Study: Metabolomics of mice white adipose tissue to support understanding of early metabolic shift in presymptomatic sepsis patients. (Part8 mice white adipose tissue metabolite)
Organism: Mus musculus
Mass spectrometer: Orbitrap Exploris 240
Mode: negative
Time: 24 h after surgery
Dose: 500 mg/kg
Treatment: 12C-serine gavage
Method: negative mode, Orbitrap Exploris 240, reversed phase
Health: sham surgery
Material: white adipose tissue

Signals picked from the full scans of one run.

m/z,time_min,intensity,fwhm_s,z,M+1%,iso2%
188.894,1.01,4.2e4,2,-,-,-
452.845,1.01,4.2e4,4,-,-,-
302.874,1.01,4.2e4,4,-,-,-
306.829,1.01,4.1e4,3,-,-,-
326.793,1.01,3.8e4,3,-,-,-
132.981,1.01,3.8e4,4,-,-,-
502.859,1.01,3.4e4,3,-,-,-
159.878,1.01,3.2e4,4,-,-,-
149.937,1.01,3.2e4,3,-,-,-
324.796,1.01,3.1e4,3,-,-,-
582.802,1.01,3.1e4,3,-,-,-
328.791,1.01,3.0e4,3,-,-,-
551.799,1.01,2.9e4,4,-,-,-
110.943,1.01,2.9e4,3,-,-,-
130.967,1.01,2.9e4,3,-,-,-
150.954,1.01,2.9e4,4,-,-,-
318.891,1.01,2.8e4,4,-,-,-
440.815,1.01,2.7e4,4,-,-,-
180.862,1.02,1.0e5,4,-,-,-
466.816,1.02,7.4e4,4,-,-,-
178.865,1.02,7.3e4,4,-,-,-
220.909,1.02,6.4e4,23,-,-,-
152.978,1.02,6.0e4,7,-,-,-
92.920,1.02,4.2e4,11,-,-,-
336.822,1.02,4.0e4,3,-,-,-
159.894,1.02,3.7e4,37,-,-,-
291.884,1.02,3.5e4,4,-,-,-
324.881,1.02,3.4e4,4,-,-,-
184.857,1.02,3.3e4,4,-,-,-
308.826,1.02,2.7e4,3,-,-,-
168.836,1.04,1.4e5,4,-,-,-
210.879,1.04,4.0e4,16,-,-,-
468.817,1.04,3.2e4,6,-,-,-
388.874,1.05,2.8e4,4,-,-,-
258.916,1.07,1.4e5,3,-,-,-
242.943,1.07,9.0e4,3,-,-,-
192.929,1.07,5.9e4,4,-,-,-
100.905,1.07,5.1e4,3,-,-,-
102.902,1.07,2.9e4,7,-,-,-
203.087,1.12,1.1e5,4,-,-,-
203.074,1.12,9.4e4,5,-,-,-
200.933,1.12,7.5e4,6,-,-,-
147.942,1.12,5.9e4,6,-,-,-
161.045,1.13,4.8e4,10,-,-,-
269.938,1.14,1.3e5,3,-,-,-
181.839,1.14,1.2e5,6,-,-,-
228.064,1.14,1.1e5,3,-,-,-
249.880,1.14,6.3e4,3,-,-,-
199.821,1.14,6.2e4,5,-,-,-
208.837,1.15,1.4e5,6,-,-,-
206.840,1.15,1.4e5,5,-,-,-
167.841,1.15,1.1e5,6,-,-,-
273.827,1.17,1.1e5,4,-,-,-
102.934,1.17,8.3e4,60,-,-,-
159.854,1.18,1.3e5,6,-,-,-
145.881,1.18,9.7e4,3,-,-,-
275.824,1.18,8.8e4,4,-,-,-
267.848,1.18,5.3e4,22,-,-,-
191.867,1.18,4.7e4,3,-,-,-
256.822,1.18,4.3e4,3,-,-,-
220.845,1.18,4.2e4,3,-,-,-
324.094,1.18,3.1e4,3,-,-,-
258.819,1.18,2.9e4,3,-,-,-
228.846,1.19,1.4e5,3,-,-,-
143.884,1.19,1.3e5,3,-,-,-
178.834,1.19,1.3e5,3,-,-,-
176.837,1.19,1.2e5,2,-,-,-
230.843,1.19,9.8e4,3,-,-,-
122.894,1.19,9.0e4,3,-,-,-
283.856,1.19,7.0e4,3,-,-,-
171.879,1.19,6.4e4,3,-,-,-
252.916,1.19,5.9e4,3,-,-,-
171.866,1.19,5.8e4,2,-,-,-
118.051,1.19,4.5e4,3,-,-,-
217.851,1.19,3.3e4,3,-,-,-
185.866,1.20,1.3e5,3,-,-,-
159.879,1.20,1.0e5,3,-,-,-
265.851,1.20,1.0e5,12,-,-,-
210.867,1.20,9.6e4,3,-,-,-
145.862,1.20,7.6e4,3,-,-,-
161.876,1.20,7.6e4,3,-,-,-
155.897,1.20,7.5e4,3,-,-,-
170.884,1.20,6.6e4,3,-,-,-
265.877,1.20,6.5e4,3,-,-,-
343.891,1.20,6.1e4,4,-,-,-
199.887,1.20,5.9e4,3,-,-,-
173.104,1.20,5.1e4,3,-,-,-
159.887,1.20,4.3e4,3,-,-,-
195.855,1.20,4.0e4,3,-,-,-
197.852,1.20,2.8e4,5,-,-,-
185.845,1.21,1.0e5,7,-,-,-
168.836,1.21,8.8e4,20,-,-,-
221.851,1.21,8.6e4,4,-,-,-
172.830,1.21,8.3e4,20,-,-,-
240.973,1.21,6.4e4,2,-,-,-
251.002,1.21,6.0e4,3,-,-,-
263.853,1.21,5.6e4,4,-,-,-
138.860,1.21,5.3e4,3,-,-,-
174.829,1.21,3.8e4,3,-,-,-
402.026,1.21,2.9e4,3,-,-,-
128.035,1.21,2.9e4,3,-,-,-
150.071,1.21,2.8e4,3,-,-,-
105.017,1.22,1.3e5,3,-,-,-
231.879,1.22,1.3e5,3,-,-,-
179.056,1.22,9.7e4,5,-,-,-
228.886,1.22,8.2e4,2,-,-,-
223.849,1.22,7.8e4,4,-,-,-
313.950,1.22,7.4e4,4,-,-,-
176.979,1.22,7.0e4,4,-,-,-
222.985,1.22,6.2e4,4,-,-,-
239.911,1.22,5.8e4,2,-,-,-
104.021,1.22,5.4e4,3,-,-,-
245.971,1.22,5.0e4,3,-,-,-
230.883,1.22,4.9e4,3,-,-,-
179.015,1.22,4.2e4,3,-,-,-
347.928,1.22,4.1e4,3,-,-,-
233.877,1.22,3.0e4,3,-,-,-
225.846,1.22,2.8e4,3,-,-,-
379.682,1.23,1.2e5,2,-,-,-
346.710,1.23,1.0e5,3,-,-,-
256.772,1.23,1.0e5,3,-,-,-
395.857,1.23,9.9e4,3,-,-,-
267.944,1.23,9.8e4,5,-,-,-
281.794,1.23,8.4e4,3,-,-,-
291.741,1.23,7.0e4,3,-,-,-
184.879,1.23,6.3e4,4,-,-,-
250.782,1.23,6.0e4,3,-,-,-
195.904,1.23,5.9e4,6,-,-,-
496.755,1.23,5.4e4,3,-,-,-
431.834,1.23,4.2e4,3,-,-,-
289.826,1.23,3.6e4,4,-,-,-
494.754,1.23,3.3e4,3,-,-,-
266.764,1.23,3.3e4,3,-,-,-
277.973,1.23,2.8e4,4,-,-,-
301.770,1.23,2.8e4,3,-,-,-
249.808,1.25,1.4e5,5,-,-,-
260.772,1.25,1.3e5,4,-,-,-
307.804,1.25,1.1e5,4,-,-,-
264.767,1.25,9.9e4,4,-,-,-
264.804,1.25,9.3e4,3,-,-,-
352.707,1.25,8.8e4,3,-,-,-
279.809,1.25,8.7e4,3,-,-,-
354.704,1.25,8.1e4,3,-,-,-
389.711,1.25,6.6e4,2,-,-,-
275.784,1.25,5.5e4,3,-,-,-
356.702,1.25,5.0e4,3,-,-,-
381.679,1.25,4.8e4,3,-,-,-
354.742,1.25,4.6e4,3,-,-,-
347.758,1.25,3.4e4,4,-,-,-
182.897,1.26,9.8e4,15,-,-,-
174.865,1.26,4.8e4,5,-,-,-
272.835,1.26,4.2e4,4,-,-,-
309.801,1.26,4.2e4,4,-,-,-
289.838,1.26,3.4e4,5,-,-,-
170.833,1.28,1.4e5,18,-,-,-
230.843,1.28,5.1e4,7,-,-,-
334.838,1.29,8.6e4,20,-,-,-
453.786,1.29,5.3e4,8,-,-,-
316.801,1.29,4.0e4,8,-,-,-
318.798,1.29,3.4e4,5,-,-,-
160.893,1.30,3.6e4,6,-,-,-
159.894,1.30,2.8e4,8,-,-,-
123.902,1.31,1.2e5,16,-,-,-
213.873,1.31,1.1e5,7,-,-,-
133.907,1.31,8.2e4,8,-,-,-
238.875,1.31,8.2e4,7,-,-,-
148.879,1.31,5.8e4,6,-,-,-
293.885,1.31,4.6e4,7,-,-,-
461.795,1.31,4.1e4,8,-,-,-
285.853,1.31,4.0e4,4,-,-,-
248.903,1.31,3.8e4,6,-,-,-
265.890,1.31,3.8e4,6,-,-,-
275.907,1.31,3.5e4,4,-,-,-
136.902,1.31,3.4e4,7,-,-,-
273.910,1.33,5.5e4,4,-,-,-
283.856,1.33,4.9e4,7,-,-,-
210.879,1.33,3.4e4,6,-,-,-
185.022,1.34,1.2e5,4,-,-,-
263.866,1.34,3.5e4,6,-,-,-
238.911,1.36,8.2e4,2,-,-,-
213.910,1.36,7.2e4,2,-,-,-
110.976,1.36,4.8e4,3,-,-,-
177.933,1.36,4.2e4,3,-,-,-
293.921,1.36,3.9e4,3,-,-,-
380.885,1.36,3.3e4,2,-,-,-
235.962,1.37,9.1e4,3,-,-,-
335.888,1.37,6.7e4,3,-,-,-
207.009,1.37,6.5e4,3,-,-,-
227.931,1.37,5.9e4,3,-,-,-
161.004,1.37,5.7e4,3,-,-,-
481.818,1.37,5.0e4,3,-,-,-
185.947,1.37,3.0e4,6,-,-,-
471.789,1.37,2.9e4,3,-,-,-
300.040,1.37,2.8e4,3,-,-,-
138.907,1.38,1.2e5,4,-,-,-
339.838,1.38,9.4e4,5,1,25,39
92.920,1.38,8.7e4,4,-,-,-
349.868,1.38,8.6e4,7,1,19,19
159.869,1.38,7.5e4,25,-,-,-
315.085,1.38,6.1e4,3,-,-,-
